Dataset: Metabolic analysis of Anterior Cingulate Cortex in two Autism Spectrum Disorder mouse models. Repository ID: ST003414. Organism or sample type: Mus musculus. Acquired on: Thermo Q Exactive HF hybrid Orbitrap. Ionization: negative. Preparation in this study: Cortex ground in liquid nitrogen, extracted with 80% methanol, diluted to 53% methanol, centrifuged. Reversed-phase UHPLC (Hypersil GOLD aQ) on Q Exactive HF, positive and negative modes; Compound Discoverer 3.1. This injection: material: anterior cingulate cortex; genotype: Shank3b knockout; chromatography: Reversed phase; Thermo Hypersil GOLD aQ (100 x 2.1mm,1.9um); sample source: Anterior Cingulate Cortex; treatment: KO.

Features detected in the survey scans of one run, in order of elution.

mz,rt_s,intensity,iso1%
443.0666,850,3.8e5,-
431.2927,850,1.8e5,-
420.2298,850,1.1e5,-
407.1884,851,5.4e5,-
661.3862,851,5.2e5,-
299.2601,851,4.8e5,-
705.4124,851,2.4e5,-
525.0362,851,1.5e5,-
381.2600,851,1.4e5,-
299.2023,852,1.1e6,-
423.1159,852,8.8e5,-
337.1867,852,4.7e5,-
441.1057,852,2.6e5,-
501.1482,852,2.4e5,-
479.1190,852,2.0e5,-
647.3856,852,1.7e5,-
856.5732,852,1.3e5,-
379.1936,852,1.2e5,-
763.3281,852,1.2e5,-
439.2375,852,1.1e5,-
239.0604,853,7.7e5,-
381.1916,853,6.7e5,-
791.5666,853,5.6e5,-
507.2747,853,4.6e5,-
317.2130,853,2.5e5,-
148.0284,853,2.4e5,-
341.1798,854,1.0e6,-
643.2909,854,9.6e5,35
534.1633,854,2.5e5,-
749.5343,854,2.0e5,-
257.2131,854,1.7e5,-
175.9517,854,1.3e5,-
157.9452,854,1.3e5,-
382.0784,854,1.1e5,-
526.3166,855,7.9e5,30
658.4202,855,5.3e5,-
505.1379,855,2.6e5,-
154.8231,855,2.4e5,-
894.4629,855,2.2e5,-
487.2548,855,2.1e5,-
452.2796,855,1.7e5,-
493.1186,855,1.4e5,-
385.2174,855,1.3e5,-
137.8924,855,1.3e5,-
566.2294,855,1.2e5,-
142.0677,856,1.2e6,-
481.2372,856,7.3e5,40
668.1952,856,6.5e5,64
152.9963,856,6.3e5,-
568.5111,856,6.2e5,-
435.1340,856,5.6e5,-
1137.5470,856,5.4e5,-
568.0154,856,5.0e5,-
142.0713,856,4.4e5,-
624.1890,856,4.1e5,-
625.1884,856,3.9e5,57
596.7293,856,3.8e5,-
135.8953,856,3.7e5,-
142.3187,856,3.3e5,-
488.2510,856,3.1e5,-
441.1810,856,2.6e5,-
381.1770,856,1.8e5,-
419.2447,856,1.6e5,-
142.3221,856,1.5e5,-
536.2373,856,1.4e5,-
532.2332,856,1.3e5,-
504.1414,856,1.3e5,-
346.2478,856,1.3e5,-
311.2599,856,1.2e5,-
386.2379,857,1.1e6,-
345.2113,857,7.2e5,-
381.0790,857,5.3e5,-
947.3872,857,2.1e5,-
445.1366,857,1.8e5,-
535.1300,857,1.7e5,-
332.2307,857,1.4e5,-
810.5311,857,1.4e5,-
843.5881,857,1.3e5,-
446.2419,857,1.3e5,-
309.2055,858,9.8e5,-
299.2601,858,6.4e5,-
327.1278,858,4.1e5,-
381.0733,858,4.0e5,-
403.1640,858,3.9e5,-
333.2268,858,3.7e5,-
381.1604,858,3.5e5,-
563.4179,858,3.4e5,-
595.2899,858,3.1e5,-
293.2130,858,3.0e5,-
281.2282,858,2.9e5,-
321.2442,858,2.5e5,-
409.2459,859,4.9e5,-
623.4185,859,4.6e5,-
401.1437,859,4.0e5,-
384.2552,859,4.0e5,-
308.0414,859,1.2e5,-
321.2150,859,1.1e5,-
421.2403,859,1.1e5,-
319.2286,859,6.7e5,25
748.5320,859,3.6e5,-
459.1382,859,2.5e5,-
846.6242,859,1.7e5,60
485.2259,859,1.1e5,-
303.2008,859,1.1e5,-
507.2743,860,1.1e6,31
450.2637,860,6.1e5,-
599.4183,860,4.0e5,43
864.5782,860,2.5e5,-
403.1963,860,2.3e5,-
736.2639,860,1.7e5,-
377.1434,860,1.6e5,-
195.0271,860,1.5e5,-
228.9464,860,1.4e5,-
257.9744,860,1.2e5,-
383.2923,861,6.0e5,-
449.3285,861,3.8e5,-
285.2443,861,3.3e5,-
397.2368,861,1.9e5,-
519.1567,861,1.7e5,-
133.0098,861,1.4e5,-
500.1525,861,1.4e5,-
381.2596,861,1.3e5,-
381.3487,862,5.4e5,-
115.9434,862,3.8e5,-
489.2477,862,2.4e5,-
386.1517,862,1.8e5,-
387.1480,863,7.0e5,28
578.3280,863,5.9e5,33
431.1551,863,5.3e5,-
289.2185,863,5.1e5,-
344.1424,863,4.8e5,-
381.2516,863,1.8e5,-
321.2963,863,1.5e5,-
388.2866,864,1.1e6,-
452.2793,864,3.2e5,-
305.2160,864,3.2e5,-
619.4452,864,2.0e5,-
433.2377,864,1.6e5,-
253.2055,865,1.1e6,-
773.5346,865,9.0e5,-
639.3986,865,3.7e5,-
200.9898,865,2.6e5,-
478.2947,865,2.3e5,-
397.1701,865,2.3e5,-
157.0875,865,1.9e5,-
567.2263,865,1.7e5,-
490.1261,865,1.6e5,-
116.9059,865,1.5e5,-
274.9727,865,1.2e5,-
299.2598,866,1.2e6,-
359.2420,866,1.1e6,-
463.2263,866,7.7e5,-
131.0704,866,6.9e5,-
1049.5663,866,6.5e5,59
606.2827,866,6.1e5,-
381.2434,866,5.1e5,-
430.1787,866,4.7e5,-
421.2043,866,4.4e5,-
467.1218,866,4.1e5,-
524.0645,866,4.1e5,-
444.2439,866,4.0e5,-
491.1226,866,3.5e5,51
415.1830,866,3.1e5,-
131.0734,866,2.8e5,-
324.1930,866,2.7e5,-
549.1454,866,2.7e5,-
557.2894,866,2.7e5,-
653.3017,866,2.7e5,-
311.2055,866,2.4e5,-
167.0194,866,1.6e5,-
285.9569,866,1.1e5,-
353.1433,867,9.6e5,29
624.2049,867,8.9e5,41
589.4339,867,8.0e5,44
864.4877,867,7.9e5,45
168.9635,867,5.8e5,-
479.1413,867,5.5e5,49
653.3954,867,5.5e5,-
358.2463,867,5.4e5,-
429.1802,867,5.4e5,-
381.3558,867,4.4e5,-
115.8981,867,4.0e5,-
466.1268,867,3.8e5,-
154.9479,867,3.6e5,-
445.2404,867,3.1e5,-
641.2188,867,3.0e5,-
578.3480,867,2.7e5,-
792.5729,867,2.6e5,-
115.9166,867,2.1e5,-
432.1567,867,2.1e5,-
428.2038,867,2.1e5,-
436.1359,867,1.7e5,-
445.1739,867,1.4e5,-
136.8922,868,9.2e5,-
347.2436,868,5.6e5,-
462.1636,868,4.0e5,-
412.2537,868,3.9e5,-
464.1293,868,3.3e5,-
506.3487,868,3.1e5,-
509.1331,868,3.1e5,40
380.2604,868,3.0e5,-
366.2015,868,2.9e5,-
685.3507,868,2.5e5,-
425.2203,868,2.3e5,-
868.6013,868,1.8e5,-
434.2076,868,1.8e5,-
472.2116,868,1.7e5,-
193.0158,868,1.6e5,-
186.9741,868,1.5e5,-
243.2155,869,6.9e5,-
355.1954,869,6.5e5,-
295.2284,869,5.0e5,-
818.5934,869,4.6e5,58
600.2049,869,4.3e5,-
378.2194,869,3.9e5,-
487.1685,869,2.1e5,-
381.1858,869,6.3e5,-
552.3111,869,5.0e5,-
496.2693,869,4.7e5,-
531.2316,869,3.9e5,-
546.2840,869,3.1e5,-
787.5345,869,2.7e5,-
404.2161,869,2.5e5,-
329.0335,870,9.3e5,-
325.4471,870,8.7e5,-
315.2346,870,8.2e5,-
723.5187,870,7.2e5,-
447.2739,870,5.3e5,-
707.4575,871,1.1e6,46
297.2236,871,1.1e6,-
692.4443,871,1.0e6,-
229.1966,871,1.0e6,-
476.2791,871,9.0e5,-
431.2652,871,8.5e5,-
615.4645,871,8.5e5,-
747.4700,871,8.1e5,-
347.2594,871,7.9e5,-
721.4726,871,7.9e5,-
471.2099,871,6.0e5,-
771.4154,871,5.4e5,-
461.2513,871,4.3e5,-
281.2283,872,1.1e6,-
741.4278,872,7.6e5,-
786.5314,872,6.3e5,-
528.3105,872,6.1e5,-
331.3896,872,5.3e5,-
162.3592,872,5.2e5,-
1109.7999,872,4.3e5,-
875.6459,873,9.4e5,81
481.3335,873,8.1e5,-
285.2238,874,8.5e5,-
578.3475,874,1.2e6,-
437.2511,874,1.2e6,-
304.2687,874,1.0e6,-
478.2145,874,6.4e5,-
725.4151,875,1.1e6,-
302.3958,875,1.0e6,-
822.5671,875,1.0e6,-
834.5315,875,1.0e6,-
1084.7969,875,9.9e5,43
436.2548,875,8.7e5,-
592.4675,875,7.9e5,-
724.4708,875,7.4e5,-
523.2185,875,7.2e5,-
522.2213,875,7.0e5,-
722.4735,875,6.1e5,-
156.6099,875,5.0e5,-
151.8695,875,4.1e5,-
625.1541,876,6.8e5,-
479.1418,876,5.6e5,-
191.0715,876,5.6e5,-
1110.8119,876,1.1e6,-
156.3590,876,1.0e6,-
1060.7968,876,9.1e5,84
223.0291,876,9.0e5,-
526.2942,877,7.9e5,-
583.4743,877,9.8e5,-
699.4179,877,5.3e5,-
449.2195,877,5.2e5,-
420.2306,877,4.4e5,-
418.2320,878,8.5e5,-
918.9855,878,5.0e5,-
700.4183,878,4.0e5,-
757.3343,878,2.9e5,-
473.2075,878,1.0e6,-
455.1951,878,7.2e5,-
384.2617,878,6.9e5,-
645.4422,878,6.0e5,-
790.5632,879,7.4e5,-
381.0726,879,6.5e5,34
842.5879,879,4.3e5,-
569.2726,879,3.0e5,-
381.2434,880,1.1e6,-
343.1412,880,9.0e5,-
378.2193,880,8.4e5,-
557.3377,880,7.7e5,-
489.2789,880,7.7e5,-
101.9342,880,5.2e5,-
115.8977,880,4.1e5,-
491.1221,880,3.8e5,-
467.1221,880,3.7e5,-
505.1379,880,2.9e5,-
436.2423,880,1.9e5,-
549.1462,880,1.9e5,-
358.2437,880,1.9e5,-
890.5935,880,1.9e5,-
523.1488,880,1.6e5,-
465.1253,881,1.2e6,-
498.1539,881,1.1e6,-
608.3587,881,4.7e5,-
338.2706,881,4.4e5,-
392.2356,881,4.2e5,-
594.3435,881,3.9e5,-
200.9897,881,3.9e5,-
601.3646,881,3.5e5,-
509.1324,881,3.2e5,-
411.2053,881,1.8e5,-
480.2125,881,1.8e5,-
763.3279,881,1.7e5,-
739.3946,881,1.7e5,-
437.1347,881,1.4e5,-
102.9324,881,1.4e5,-
212.0756,881,1.1e5,-
108.9967,882,1.1e6,-
497.1557,882,9.4e5,-
399.1704,882,8.0e5,26
364.2038,882,7.7e5,-
499.1521,882,6.7e5,28
357.1696,882,6.1e5,-
168.9636,882,5.8e5,-
404.2160,882,4.9e5,-
425.2201,882,4.8e5,-
403.1961,882,4.7e5,-
502.2949,882,4.3e5,-
182.9791,882,4.1e5,-
568.3265,882,3.9e5,-
167.0194,882,3.6e5,-
439.2364,882,3.5e5,-
437.2383,882,3.5e5,-
559.3057,882,3.3e5,-
397.2367,882,3.3e5,-
455.2117,882,3.2e5,-
459.1922,882,3.0e5,-
391.2273,882,2.9e5,-
641.3984,882,2.5e5,-
186.9741,882,2.5e5,-
605.4293,882,2.3e5,-
193.0156,882,2.1e5,-
527.2988,882,2.1e5,-
439.1834,882,2.1e5,-
375.2017,882,1.9e5,-
438.2398,882,1.8e5,-
480.1427,882,1.7e5,-
419.1247,882,1.7e5,-
498.2215,882,1.4e5,-
481.1743,882,1.4e5,-
549.4026,882,1.3e5,-
278.2494,883,1.2e6,-
589.4342,883,1.1e6,41
461.2922,883,1.1e6,29
355.3223,883,8.9e5,20
405.2121,883,8.0e5,-
349.2242,883,5.3e5,21
117.9255,883,3.0e5,-
454.2146,883,2.3e5,-
450.2589,883,2.0e5,-
458.3502,883,1.8e5,-
154.9480,883,1.6e5,-
493.2280,883,1.5e5,-
441.2176,883,1.5e5,-
758.3369,883,1.4e5,-
508.1363,883,1.3e5,-
474.1541,883,1.2e5,-
670.3959,883,8.1e5,32
409.2462,883,5.5e5,-
115.9436,883,5.2e5,-
352.2863,883,5.0e5,-
115.9259,883,3.0e5,-
128.9503,883,2.0e5,-
518.2907,883,1.5e5,-
132.9431,883,1.4e5,-
437.2921,884,5.9e5,25
684.4116,884,5.5e5,-
313.2394,884,5.4e5,-
652.3845,884,2.4e5,-
882.5890,884,2.3e5,-
129.0562,884,2.1e5,-
145.0298,884,1.6e5,-
201.9582,884,1.3e5,-
203.9465,885,3.0e5,-
230.8698,885,3.0e5,-
199.8518,885,1.2e5,-
604.3641,886,5.6e5,-
472.2119,886,2.3e5,-
287.2228,886,1.5e5,-
138.5875,887,7.2e5,-
636.3513,887,5.5e5,-
1049.6820,887,4.4e5,-
835.5348,887,4.3e5,-
554.5856,887,4.3e5,-
